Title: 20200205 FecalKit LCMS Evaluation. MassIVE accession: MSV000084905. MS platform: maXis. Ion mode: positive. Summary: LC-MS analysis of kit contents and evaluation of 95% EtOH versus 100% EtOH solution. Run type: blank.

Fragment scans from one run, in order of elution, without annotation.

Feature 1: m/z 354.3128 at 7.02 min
331.2964 [9999]
354.3076 [3147]
314.2815 [1701]
76.9736 [1584]
113.0555 [1538]
111.0384 [1515]
313.2786 [1515]
352.1811 [1119]
350.3131 [1072]
174.0531 [1025]

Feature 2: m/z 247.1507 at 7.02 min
124.0599 [9999]
247.1520 [3203]
212.1261 [1340]
125.0599 [643]
83.0546 [632]
224.1409 [599]
194.0951 [555]
203.1187 [545]
116.9410 [501]
80.9156 [479]

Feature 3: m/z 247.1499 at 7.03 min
124.0611 [9999]
247.1533 [2035]
212.1273 [1871]
221.1334 [1858]
125.0633 [1466]
194.1174 [1049]
203.1258 [771]
107.0314 [657]
204.1174 [632]
195.1134 [619]

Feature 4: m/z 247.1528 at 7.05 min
124.0611 [9999]
194.1161 [2910]
125.0666 [2179]
203.1234 [1870]
247.1505 [1610]
148.0629 [1089]
212.1248 [862]
176.1019 [813]
111.0870 [715]
215.1359 [715]

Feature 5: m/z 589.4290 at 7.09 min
589.4305 [9999]
95.0565 [1493]
222.8566 [1267]
355.0616 [1267]
159.0779 [1240]
191.0592 [1211]
208.0406 [1183]
508.1357 [1183]
193.0645 [1127]
194.9217 [1127]

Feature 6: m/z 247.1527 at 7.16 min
124.0612 [9999]
212.1282 [1249]
221.1320 [1053]
189.0917 [705]
247.1554 [705]
203.1220 [612]
148.0632 [595]
125.0648 [527]
184.0969 [442]
185.1076 [416]

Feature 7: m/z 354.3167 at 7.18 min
331.2963 [9999]
332.2957 [4577]
313.2765 [3623]
111.0358 [1843]
76.9744 [1649]
314.2917 [1496]
277.2754 [1150]
101.0141 [1128]
157.0674 [998]
194.9244 [976]

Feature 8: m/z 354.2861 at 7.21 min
331.2918 [9999]
313.2848 [3562]
94.9871 [1793]
306.9949 [1793]
332.2917 [1310]
329.1656 [1265]
125.0534 [1218]
329.2882 [1196]
113.0510 [1172]
295.2607 [1127]

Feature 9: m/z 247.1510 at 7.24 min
124.0615 [9999]
247.1522 [2142]
185.1171 [1011]
194.1149 [993]
189.0929 [967]
221.1305 [932]
165.0921 [575]
125.0621 [505]
83.0273 [410]
187.0130 [401]

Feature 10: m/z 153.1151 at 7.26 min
153.1145 [9999]
126.0811 [1285]
107.0581 [923]
107.0267 [560]
124.0655 [499]
113.9331 [484]
134.9678 [469]

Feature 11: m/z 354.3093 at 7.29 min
331.2976 [9999]
349.3080 [1666]
118.0485 [1540]
139.8843 [1510]
173.0054 [1446]
313.2740 [1446]
117.0480 [1383]
251.1926 [1383]
86.0652 [1352]
111.0352 [1352]

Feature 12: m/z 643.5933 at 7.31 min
643.5860 [9999]
120.9871 [2761]
136.9847 [2063]
391.2930 [1904]
271.1237 [1587]
266.2326 [1492]
400.2200 [1428]
595.9640 [1396]
408.2891 [1365]
622.0357 [1365]

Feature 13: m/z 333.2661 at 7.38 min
333.2691 [9999]
275.1188 [1102]
240.2521 [1051]
265.9648 [1025]
283.8772 [1025]
275.0699 [1000]
267.2554 [974]
277.1264 [974]
272.8689 [923]
97.0346 [897]

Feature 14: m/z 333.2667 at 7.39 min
333.2689 [9999]
186.9801 [1557]
220.8894 [1557]
205.0651 [1454]
223.1037 [1418]
331.2169 [1418]
80.9146 [1384]
168.0573 [1384]
268.8569 [1384]
98.8913 [1280]

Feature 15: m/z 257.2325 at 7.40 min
257.2323 [9999]
85.0721 [2419]
196.1539 [1090]
81.9924 [920]
188.1557 [868]
212.0992 [835]
185.1051 [818]
149.1092 [801]
226.0744 [801]
168.9722 [767]

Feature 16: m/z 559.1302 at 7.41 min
559.1325 [9999]
300.0512 [418]
194.9720 [341]
233.1763 [327]
423.1964 [320]
237.0870 [314]
483.2548 [307]
123.0155 [300]
133.0767 [293]
155.0473 [286]

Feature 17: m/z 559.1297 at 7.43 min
559.1307 [9999]
301.1975 [370]
373.0871 [312]
557.2866 [180]
357.0561 [131]
229.0762 [123]
283.0386 [117]
197.0869 [109]
557.4037 [107]
481.2386 [105]

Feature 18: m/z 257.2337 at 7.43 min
257.2320 [9999]
103.0472 [1319]
187.1547 [1064]
85.0689 [964]
131.0870 [809]
233.9176 [752]
97.0361 [610]
139.0883 [596]
151.1270 [582]
169.0228 [567]

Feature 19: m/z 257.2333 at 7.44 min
257.2323 [9999]
103.0469 [1149]
135.0939 [696]
80.9170 [635]
117.0670 [635]
97.0340 [609]
111.0537 [592]
198.9957 [574]
187.1493 [496]
83.0182 [461]

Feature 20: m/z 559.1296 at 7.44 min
559.1290 [9999]
224.0411 [472]
372.0930 [465]
557.4127 [444]
497.2848 [409]
122.0462 [324]
206.0755 [303]
371.1491 [303]
283.0325 [282]
135.0952 [275]

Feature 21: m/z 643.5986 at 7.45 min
120.9862 [9999]
153.0842 [4438]
168.9987 [3732]
518.7467 [3520]
470.4433 [3450]
209.0607 [3311]
391.2909 [3311]
478.8232 [3241]
279.8044 [3170]
283.2532 [3170]

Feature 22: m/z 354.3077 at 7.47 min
331.2928 [9999]
354.3109 [8027]
332.2975 [5082]
313.2818 [3344]
74.9930 [2374]
95.0546 [2374]
131.0650 [2341]
135.0289 [1872]
211.0496 [1739]
331.7452 [1639]

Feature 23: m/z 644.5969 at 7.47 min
644.5898 [9999]
120.9871 [5189]
641.4694 [4044]
595.1013 [3817]
194.9784 [3740]
627.3549 [3740]
197.1050 [3663]
501.9918 [3586]
374.2814 [3359]
387.1846 [3282]

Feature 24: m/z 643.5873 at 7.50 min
643.5935 [9999]
120.9845 [4764]
391.3008 [4219]
641.2934 [3554]
124.0555 [3085]
136.9855 [3085]
641.3597 [3045]
392.2938 [2967]
641.4119 [2421]
399.2850 [2147]

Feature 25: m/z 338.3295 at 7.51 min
338.3315 [9999]
321.2978 [2490]
303.2936 [2051]
125.1099 [1062]
208.0121 [934]
79.0211 [879]
100.0497 [879]
321.1329 [806]
80.9132 [769]
298.8480 [751]

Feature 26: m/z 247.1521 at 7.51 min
124.0613 [9999]
221.1324 [1876]
247.1531 [1510]
206.1171 [769]
176.1034 [563]
83.0332 [554]
166.0873 [535]
125.0625 [497]
212.1280 [488]
132.9383 [460]

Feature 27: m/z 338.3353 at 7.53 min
338.3323 [9999]
321.3009 [1949]
209.0683 [1284]
121.0759 [1261]
139.1204 [1261]
143.1037 [1193]
282.2763 [1169]
95.0591 [1124]
163.1375 [1124]
86.0293 [1032]

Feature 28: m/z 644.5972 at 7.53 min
120.9862 [9999]
136.9877 [7070]
374.2848 [6296]
154.9970 [6035]
178.9868 [5086]
122.9827 [4916]
152.9808 [4656]
353.1063 [4569]
123.0892 [4486]
307.1436 [4312]

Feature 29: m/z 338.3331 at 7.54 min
321.2984 [9999]
135.0922 [4929]
114.0633 [3841]
118.9518 [3698]
95.0588 [3625]
97.0713 [3479]
129.0771 [3043]
256.8525 [3043]
267.1466 [2900]
183.0424 [2827]

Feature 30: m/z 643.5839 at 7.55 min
643.5884 [9999]
136.9834 [4709]
281.0945 [2014]
337.1166 [1877]
641.5309 [1775]
262.0620 [1706]
391.2986 [1706]
393.2910 [1570]
639.8506 [1570]
641.3660 [1501]

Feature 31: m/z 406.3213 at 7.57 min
406.3237 [9999]
147.0541 [972]
347.2420 [972]
84.9296 [916]
368.1081 [897]
247.1318 [878]
404.2521 [878]
171.0066 [860]
343.2765 [860]
271.1078 [804]

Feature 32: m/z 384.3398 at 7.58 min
338.3325 [9999]
339.3340 [3093]
382.3294 [1410]
80.9176 [1284]
97.0727 [1211]
209.0657 [1139]
127.0525 [922]
160.9513 [922]
318.0301 [832]
321.3083 [814]

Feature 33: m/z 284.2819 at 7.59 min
284.2815 [9999]
88.0460 [1085]
224.9999 [577]
111.0187 [554]
155.0061 [554]
160.0958 [543]
99.0149 [508]
282.1545 [508]
102.0637 [496]
95.0558 [462]

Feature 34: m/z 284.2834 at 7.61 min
284.2827 [9999]
97.0414 [1142]
80.9138 [1067]
111.0920 [857]
208.8600 [800]
114.0639 [781]
249.0581 [781]
102.0641 [762]
164.9866 [762]
123.0552 [685]

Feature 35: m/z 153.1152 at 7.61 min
153.1164 [9999]
125.0842 [472]
143.0313 [472]

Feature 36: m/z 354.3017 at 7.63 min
331.2917 [9999]
332.3000 [3869]
313.2858 [3303]
111.0339 [2411]
113.0501 [2291]
101.0127 [2202]
295.2696 [1964]
336.3235 [1904]
138.9831 [1666]
290.8912 [1608]

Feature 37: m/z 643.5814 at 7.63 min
120.9870 [9999]
643.5858 [8525]
136.9836 [3574]
391.2969 [2754]
154.9994 [2229]
166.0747 [1968]
641.4810 [1902]
138.9845 [1639]
152.9773 [1639]
173.0769 [1606]

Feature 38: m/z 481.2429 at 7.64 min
481.2442 [9999]
447.3361 [2115]
479.2618 [1877]
478.7386 [1741]
307.1094 [1638]
97.0366 [1467]
196.1125 [1399]
479.3184 [1399]
186.9967 [1365]
198.1091 [1365]

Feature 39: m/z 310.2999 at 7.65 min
310.2975 [9999]
275.2583 [1081]
293.2766 [903]
100.0509 [775]
294.2755 [681]
109.0726 [596]
142.0994 [596]
83.0538 [554]
139.0851 [545]
219.9794 [468]

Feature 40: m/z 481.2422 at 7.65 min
481.2442 [9999]
267.1434 [1892]
463.4073 [1689]
377.2061 [1655]
240.0518 [1487]
446.1723 [1487]
448.1051 [1487]
146.0056 [1418]
340.0950 [1385]
80.9135 [1317]

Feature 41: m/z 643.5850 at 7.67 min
136.9845 [9999]
120.9862 [7484]
391.2979 [5866]
121.9908 [3234]
373.2940 [3113]
641.4310 [2993]
180.9593 [2873]
641.3189 [2635]
97.0359 [2515]
118.9712 [2515]

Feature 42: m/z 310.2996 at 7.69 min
310.2990 [9999]
293.2739 [2375]
275.2592 [1219]
111.0884 [1180]
163.1265 [825]
149.1084 [733]
83.0543 [665]
97.0727 [638]
109.0739 [583]
114.0626 [525]

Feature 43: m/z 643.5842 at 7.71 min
643.5898 [9999]
391.2940 [2220]
136.9874 [1999]
120.9867 [1586]
178.9797 [1366]
641.4746 [1366]
122.9866 [1007]
313.1695 [759]
95.0582 [704]
158.0188 [704]

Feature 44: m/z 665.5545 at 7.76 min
643.5862 [9999]
644.5916 [4675]
152.9802 [3447]
624.9088 [2389]
391.2958 [2355]
136.9833 [2252]
377.1756 [1775]
123.0880 [1672]
121.9875 [1535]
162.9457 [1501]

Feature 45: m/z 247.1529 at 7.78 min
124.0612 [9999]
247.1502 [2087]
125.0643 [1052]
148.0647 [934]
189.1015 [605]
206.1265 [558]
162.8746 [270]
160.0763 [229]
207.1138 [223]
191.1004 [212]

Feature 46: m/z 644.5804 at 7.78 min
120.9872 [9999]
373.2843 [4910]
391.2946 [3404]
170.9913 [2714]
136.9812 [2543]
121.9870 [2455]
138.9934 [2370]
555.9943 [2154]
121.0746 [1938]
367.0948 [1723]

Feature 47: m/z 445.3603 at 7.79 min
445.3627 [9999]
443.2190 [3139]
443.2950 [1372]
295.1389 [1296]
197.0618 [1278]
224.0818 [1184]
179.1225 [902]
287.0696 [902]
213.8770 [865]
235.1160 [827]

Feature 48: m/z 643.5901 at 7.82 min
643.5844 [9999]
120.9877 [7680]
136.9856 [2527]
122.9861 [2344]
393.2973 [2213]
347.1836 [1953]
391.2976 [1927]
641.3334 [1849]
392.3027 [1771]
170.9925 [1588]

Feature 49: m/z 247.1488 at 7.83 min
124.0610 [9999]
247.1515 [1793]
125.0650 [1160]
189.0923 [537]
203.1235 [357]
121.0592 [306]
107.0308 [286]
206.1234 [276]
165.0951 [251]
149.0708 [241]

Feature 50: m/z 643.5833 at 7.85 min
643.5872 [9999]
120.9874 [4907]
136.9849 [3344]
365.1859 [1710]
392.3047 [1522]
137.9858 [1410]
373.2846 [1354]
391.3062 [1296]
198.8417 [1222]
170.9974 [1165]

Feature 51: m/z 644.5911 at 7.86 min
644.5950 [9999]
120.9882 [9310]
391.2985 [7118]
136.9837 [5360]
152.9821 [2538]
178.9801 [2320]
122.9856 [2258]
433.2254 [1944]
569.4558 [1944]
161.9545 [1630]

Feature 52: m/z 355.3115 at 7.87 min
331.2958 [9999]
355.3092 [3506]
332.2932 [1987]
313.2787 [1791]
101.0147 [1639]
74.9971 [1380]
80.9179 [1319]
147.0608 [1092]
353.1446 [1062]
333.2993 [956]

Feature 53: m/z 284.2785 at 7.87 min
284.2817 [9999]
179.0843 [1165]
97.0354 [1092]
243.1594 [1068]
198.9777 [995]
108.9736 [971]
168.8418 [971]
226.1332 [971]
213.8694 [922]
149.0332 [874]

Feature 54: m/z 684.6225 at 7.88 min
407.2920 [9999]
152.9807 [5820]
459.3745 [2363]
409.2968 [2030]
643.5965 [1878]
387.8458 [1817]
154.9760 [1788]
120.9888 [1727]
682.5891 [1727]
89.0292 [1545]

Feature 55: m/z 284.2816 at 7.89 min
284.2838 [9999]
198.8439 [657]
114.0712 [633]
197.0711 [599]
172.1089 [507]
174.1157 [495]
110.0785 [484]
239.0325 [472]
121.0780 [449]
127.0448 [449]

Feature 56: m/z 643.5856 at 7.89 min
120.9874 [9999]
643.5916 [9218]
136.9839 [6103]
152.9816 [5219]
641.3264 [3559]
640.4901 [2881]
553.2917 [2474]
461.0969 [1999]
375.2817 [1932]
391.3046 [1932]

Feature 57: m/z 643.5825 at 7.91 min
643.5869 [9999]
120.9875 [8153]
136.9852 [6498]
145.0332 [1822]
391.3071 [1750]
407.2945 [1559]
152.9805 [1534]
118.9714 [1462]
581.6745 [1415]
415.1865 [1103]

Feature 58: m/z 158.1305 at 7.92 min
158.1327 [9999]
111.0394 [1090]
94.0411 [735]
102.0595 [436]

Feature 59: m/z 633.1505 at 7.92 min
633.1505 [9999]
631.3246 [969]
255.1227 [861]
631.6104 [586]
563.3144 [550]
436.4593 [526]
631.4633 [526]
168.0321 [490]
111.0179 [478]
580.9872 [478]

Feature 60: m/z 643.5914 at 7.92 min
643.5904 [9999]
120.9865 [4043]
136.9867 [1944]
122.9848 [1637]
281.0949 [1328]
407.2943 [1217]
391.3058 [1203]
408.2981 [1175]
178.9783 [1105]
152.9823 [1063]

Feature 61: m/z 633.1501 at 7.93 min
633.1495 [9999]
630.3211 [720]
585.9071 [375]
109.0813 [369]
120.0705 [344]
347.1521 [344]
223.0506 [325]
297.0700 [294]
535.3903 [263]
214.1293 [250]

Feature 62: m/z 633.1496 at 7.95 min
633.1500 [9999]
373.0915 [436]
357.0639 [186]
371.0970 [157]
224.0468 [155]
631.3333 [143]
374.1037 [133]
223.0481 [126]
356.0656 [114]
447.1084 [110]

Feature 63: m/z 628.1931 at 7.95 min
371.0942 [9999]
355.0592 [7685]
223.0478 [3913]
356.0626 [3796]
299.0507 [3381]
266.9875 [3286]
372.0976 [2585]
207.0136 [2431]
284.9974 [2419]
224.0508 [2159]

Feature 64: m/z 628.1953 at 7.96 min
371.0942 [9999]
355.0617 [5732]
372.0932 [3877]
281.0364 [2583]
223.0459 [2108]
373.0878 [1914]
284.9947 [1827]
299.0505 [1676]
225.0303 [1611]
207.0196 [1597]

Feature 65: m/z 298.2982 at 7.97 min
298.2988 [9999]
85.0678 [936]
147.0936 [493]
109.0360 [468]
232.8494 [455]
152.1304 [442]
189.8426 [442]
271.8394 [442]
158.9307 [430]
86.0706 [417]

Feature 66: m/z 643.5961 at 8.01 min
643.5893 [9999]
391.2968 [5966]
136.9840 [3962]
626.5757 [2705]
120.9866 [2424]
641.4600 [1981]
122.9879 [1771]
137.9822 [1748]
154.9960 [1515]
410.2943 [1492]

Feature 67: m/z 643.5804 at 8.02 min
643.5859 [9999]
120.9871 [4755]
136.9832 [1514]
641.3178 [1279]
625.5965 [895]
264.2597 [853]
391.2980 [693]
471.2405 [693]
118.9711 [650]
146.0564 [650]

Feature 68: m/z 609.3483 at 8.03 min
609.3396 [9999]
355.0683 [1203]
547.5316 [1164]
307.1514 [908]
371.0947 [887]
464.3778 [887]
269.1235 [868]
311.1081 [868]
134.9796 [828]
237.1781 [809]

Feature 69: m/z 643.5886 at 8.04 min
643.5897 [9999]
120.9873 [8119]
136.9854 [5234]
391.2958 [2326]
365.1904 [1946]
121.9860 [1633]
81.0375 [1387]
407.2922 [1319]
281.0970 [1252]
122.9833 [1119]

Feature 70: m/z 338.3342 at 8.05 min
338.3343 [9999]
321.3027 [1481]
149.1083 [1036]
97.0730 [806]
256.2481 [798]
303.2907 [790]
336.3218 [652]
254.2373 [606]
296.3193 [537]
83.0533 [529]

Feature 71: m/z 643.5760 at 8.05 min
643.5856 [9999]
120.9876 [9838]
136.9853 [8910]
391.2972 [4626]
152.9795 [2446]
365.1982 [1782]
170.9922 [1755]
237.2072 [1489]
625.5704 [1356]
138.9890 [1329]

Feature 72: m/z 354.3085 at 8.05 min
331.2920 [9999]
332.2929 [2386]
354.3059 [2263]
131.0623 [2016]
313.2846 [1914]
314.2878 [1461]
333.2966 [1399]
295.2702 [1296]
294.0617 [1111]
335.1451 [1029]

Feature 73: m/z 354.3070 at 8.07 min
331.2912 [9999]
354.3069 [4506]
313.2852 [3169]
99.0343 [1843]
352.1724 [1451]
314.2937 [1363]
332.3007 [1276]
295.2691 [1262]
209.0666 [1061]
80.9158 [1023]

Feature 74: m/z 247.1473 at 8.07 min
124.0610 [9999]
125.0626 [1115]
189.0983 [817]
148.0622 [710]
83.0307 [558]
165.0872 [435]
194.1123 [328]
232.0829 [328]
237.0816 [328]
131.0418 [313]

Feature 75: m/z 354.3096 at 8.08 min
331.2935 [9999]
354.3087 [4235]
313.2848 [3230]
332.2946 [2751]
76.9736 [2658]
314.2829 [2409]
295.2697 [1246]
113.0505 [1111]
129.0472 [1007]
101.0136 [997]

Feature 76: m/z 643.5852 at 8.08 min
643.5886 [9999]
120.9868 [8212]
136.9838 [4426]
152.9814 [3618]
365.1902 [2494]
170.9954 [2347]
391.3001 [2127]
407.2912 [1907]
178.9776 [1638]
118.9705 [1565]

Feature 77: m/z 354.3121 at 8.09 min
331.2921 [9999]
354.3101 [4697]
313.2794 [3520]
332.2955 [2250]
99.0332 [1446]
74.9959 [1263]
147.0643 [1144]
76.9730 [962]
113.0526 [525]
296.2704 [517]

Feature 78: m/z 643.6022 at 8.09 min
120.9873 [9999]
178.9813 [5641]
136.9841 [4607]
627.4891 [2820]
152.9796 [2780]
373.2950 [2696]
641.3207 [2530]
138.9835 [2157]
529.4194 [2115]
232.1215 [2075]

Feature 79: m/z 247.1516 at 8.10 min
124.0610 [9999]
125.0648 [1466]
247.1536 [1276]
206.1223 [825]
148.0638 [690]
107.0350 [456]
165.0913 [413]
203.1206 [331]
189.0936 [304]
176.0984 [277]

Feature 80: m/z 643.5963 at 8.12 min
120.9878 [9999]
391.2976 [2842]
136.9838 [2553]
373.2907 [1815]
389.2981 [1632]
154.9993 [1421]
174.9949 [1395]
329.3265 [1395]
209.0551 [1316]
171.0018 [1210]

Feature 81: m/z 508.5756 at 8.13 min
508.5802 [9999]
506.5537 [1546]
377.2196 [1111]
258.9162 [959]
97.0710 [937]
99.0157 [915]
213.0924 [915]
111.0538 [893]
432.2736 [893]
473.8417 [893]

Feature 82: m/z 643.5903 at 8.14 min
643.5883 [9999]
120.9865 [6752]
136.9848 [5336]
391.2999 [3225]
392.2979 [2680]
152.9781 [1830]
170.9896 [1721]
641.3913 [1394]
587.5165 [1351]
641.5211 [1351]

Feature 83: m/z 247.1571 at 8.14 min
124.0613 [9999]
148.0631 [1035]
247.1556 [1035]
125.0641 [882]
206.1231 [670]
228.1691 [251]
189.0969 [207]

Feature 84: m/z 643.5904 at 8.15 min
643.5896 [9999]
120.9868 [3593]
136.9826 [2815]
391.3003 [2778]
392.3012 [1059]
152.9785 [842]
337.2487 [633]
274.1154 [588]
121.9867 [534]
137.9858 [489]

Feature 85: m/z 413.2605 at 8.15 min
413.2604 [9999]
380.2851 [2671]
367.2614 [2568]
411.2301 [2397]
123.0166 [1952]
411.0995 [1952]
131.0343 [1849]
411.1901 [1747]
101.0316 [1610]
344.2184 [1540]

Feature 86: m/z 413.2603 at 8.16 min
413.2601 [9999]
188.9984 [636]
411.1934 [552]
411.2343 [437]
158.0603 [421]
191.0091 [421]
214.9991 [375]
223.0758 [352]
171.0598 [322]
301.1367 [322]

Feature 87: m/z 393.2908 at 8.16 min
149.0004 [9999]
393.2921 [9394]
150.0035 [1708]
391.3050 [1214]
167.0126 [987]
170.9498 [929]
126.9406 [854]
139.1145 [854]
248.9429 [854]
151.0050 [797]

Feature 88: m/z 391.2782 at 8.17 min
149.0009 [9999]
167.0095 [859]
150.0037 [801]
157.0819 [732]
367.2607 [639]
391.2825 [581]
107.9445 [546]
378.7593 [534]
350.2716 [511]
355.2565 [464]

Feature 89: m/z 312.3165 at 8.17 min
312.3148 [9999]
139.1225 [1573]
181.0611 [1444]
80.9212 [1250]
81.0386 [1207]
310.3006 [1034]
135.0904 [991]
160.9895 [991]
239.0713 [970]
295.2730 [884]

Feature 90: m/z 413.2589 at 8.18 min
413.2616 [9999]
301.1318 [1543]
181.0662 [1055]
388.7702 [799]
411.2559 [644]
376.1570 [599]
223.0750 [555]
395.2775 [555]
411.1966 [521]
85.0691 [488]

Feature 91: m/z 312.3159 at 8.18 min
312.3190 [9999]
310.2954 [2328]
293.2715 [1564]
75.0093 [927]
97.0739 [927]
102.0625 [909]
168.8566 [800]
88.0446 [782]
142.0545 [709]
247.7558 [709]

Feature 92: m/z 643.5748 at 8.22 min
120.9871 [9999]
136.9850 [4279]
121.9862 [3117]
391.2991 [2627]
641.3395 [1721]
178.9779 [1534]
281.0880 [1511]
323.8293 [1302]
365.1898 [1278]
626.6008 [1232]

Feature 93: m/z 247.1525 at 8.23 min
124.0608 [9999]
247.1503 [2023]
125.0626 [1025]
148.0647 [469]
189.0950 [427]

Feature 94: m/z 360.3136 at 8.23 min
360.3139 [9999]
242.8330 [1152]
193.1014 [1108]
85.0342 [1044]
107.0585 [978]
268.2833 [804]
139.0867 [782]
301.1580 [782]
327.1235 [761]
327.8998 [739]

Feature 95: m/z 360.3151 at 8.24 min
360.3142 [9999]
257.1992 [612]
131.0604 [598]
303.1012 [598]
225.9921 [556]
268.1332 [556]
295.1201 [556]
149.0007 [529]
331.9064 [514]
253.1223 [501]

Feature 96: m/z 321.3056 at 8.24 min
321.3037 [9999]
95.0553 [1326]
83.0558 [1116]
97.0772 [971]
319.1248 [827]
303.2989 [814]
319.1765 [774]
91.0267 [630]
121.0752 [538]
79.0202 [512]

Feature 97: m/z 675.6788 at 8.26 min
338.3306 [9999]
339.3371 [2452]
321.3070 [1880]
303.2935 [1021]
672.5131 [763]
673.5499 [687]
238.9871 [592]
123.0213 [563]
411.1863 [496]
161.1097 [477]

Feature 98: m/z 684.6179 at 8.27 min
407.2943 [9999]
684.6165 [5541]
408.2899 [4372]
118.9722 [2800]
391.2961 [2600]
681.3287 [2514]
409.2887 [2314]
211.0783 [2029]
136.9832 [1943]
682.5816 [1914]

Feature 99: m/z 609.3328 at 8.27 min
607.3308 [9999]
223.0468 [8905]
123.0149 [8771]
209.1023 [8771]
607.3016 [7944]
200.9385 [7537]
112.0911 [6164]
348.2530 [6030]
223.1158 [5753]
317.2041 [5753]

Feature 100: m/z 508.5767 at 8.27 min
508.5788 [9999]
180.0840 [949]
159.0945 [908]
284.3129 [908]
163.0515 [770]
471.3107 [743]
505.2340 [729]
506.4049 [715]
312.1383 [688]
455.8170 [633]

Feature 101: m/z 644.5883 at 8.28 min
644.5857 [9999]
120.9869 [9889]
136.9841 [6774]
391.2928 [2061]
642.3281 [1336]
529.3929 [1088]
642.4810 [1030]
625.5798 [993]
121.0346 [954]
147.0040 [859]

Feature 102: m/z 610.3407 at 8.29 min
610.3399 [9999]
192.9681 [2000]
608.3317 [1936]
607.3054 [1873]
301.0777 [1620]
141.0994 [1556]
369.0945 [1397]
233.0954 [1365]
283.1012 [1365]
443.1832 [1365]

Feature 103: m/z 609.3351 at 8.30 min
609.3407 [9999]
607.3247 [1620]
207.0154 [1051]
355.0632 [861]
339.1681 [745]
353.1031 [745]
216.9014 [730]
329.0515 [730]
542.6160 [715]
328.1320 [701]

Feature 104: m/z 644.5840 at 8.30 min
120.9874 [9999]
644.5881 [8755]
391.3024 [7086]
137.9864 [3994]
641.4960 [3466]
365.1900 [3043]
136.9823 [2538]
178.9783 [2381]
625.5965 [2248]
392.2879 [1852]

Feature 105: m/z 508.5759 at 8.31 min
508.5793 [9999]
283.2484 [930]
299.3180 [808]
193.0672 [734]
181.0647 [673]
227.0699 [624]
506.3080 [624]
223.8672 [587]
506.5617 [575]
146.0322 [489]

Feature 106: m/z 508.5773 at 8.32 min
508.5781 [9999]
506.5742 [1472]
191.0481 [696]
209.0638 [696]
309.1699 [618]
232.0924 [517]
409.2352 [517]
505.4015 [494]
242.8641 [483]
284.3162 [483]

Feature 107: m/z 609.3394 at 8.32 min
609.3379 [9999]
607.3386 [861]
283.2447 [717]
200.9329 [629]
268.0860 [585]
290.1192 [497]
565.2796 [485]
149.0333 [453]
209.0578 [453]
380.1757 [453]

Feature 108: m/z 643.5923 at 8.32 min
120.9879 [9999]
643.5859 [6093]
136.9832 [5078]
118.9687 [1784]
178.9828 [1730]
391.3025 [1645]
122.9866 [1367]
407.2982 [1255]
152.9795 [1060]
170.9969 [1032]

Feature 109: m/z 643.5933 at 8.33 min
643.5892 [9999]
120.9854 [4135]
136.9845 [3767]
391.2968 [1828]
641.3288 [1570]
118.9709 [1321]
281.0975 [1321]
178.9760 [1136]
123.0138 [1089]
152.9816 [1053]

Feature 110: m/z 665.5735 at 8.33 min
643.5870 [9999]
120.9874 [3278]
136.9851 [2361]
644.5841 [2346]
665.5738 [2196]
170.9922 [1473]
391.2941 [1368]
339.2208 [1293]
645.5969 [1142]
121.9916 [947]

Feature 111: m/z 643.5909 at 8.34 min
643.5829 [9999]
120.9873 [4541]
136.9848 [3484]
152.9803 [3152]
391.2987 [1903]
392.3026 [1440]
170.9916 [1148]
626.5870 [947]
138.9935 [826]
122.9830 [775]

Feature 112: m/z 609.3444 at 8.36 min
609.3466 [9999]
607.3379 [1551]
123.0168 [636]
186.0640 [591]
243.1048 [591]
279.1096 [558]
569.3596 [536]
606.4175 [525]
491.4311 [513]
200.9280 [502]

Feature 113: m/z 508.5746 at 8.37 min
508.5768 [9999]
256.2881 [713]
337.1572 [701]
384.3594 [619]
121.0418 [526]
151.0103 [479]
153.0306 [479]
284.3167 [479]
80.9165 [467]
455.0431 [467]

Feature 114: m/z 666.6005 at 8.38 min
643.5870 [9999]
120.9871 [5107]
136.9835 [4362]
644.6031 [3776]
645.5870 [2553]
118.9720 [1755]
392.2974 [1701]
170.9936 [1472]
507.4077 [1437]
391.2954 [1241]

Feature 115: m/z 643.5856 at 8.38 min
643.5900 [9999]
120.9877 [3330]
136.9832 [3005]
391.2963 [2632]
178.9792 [1738]
365.1923 [1376]
374.2938 [1149]
152.9813 [982]
118.9709 [923]
121.9869 [796]

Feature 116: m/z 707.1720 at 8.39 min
707.1714 [9999]
123.0152 [1964]
705.5255 [1603]
80.9984 [1022]
317.3178 [962]
639.4427 [922]
280.2508 [902]
170.9902 [862]
371.1744 [842]
373.1401 [842]

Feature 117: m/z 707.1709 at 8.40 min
707.1746 [9999]
371.0976 [456]
705.4561 [421]
323.1654 [392]
123.0558 [381]
197.0654 [369]
284.9936 [346]
447.1117 [323]
282.0359 [317]
704.5857 [294]

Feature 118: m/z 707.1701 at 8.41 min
707.1703 [9999]
373.0944 [489]
357.0578 [273]
355.0583 [269]
431.0803 [244]
371.0878 [208]
372.0947 [183]
379.3210 [179]
705.4370 [163]
282.0327 [147]
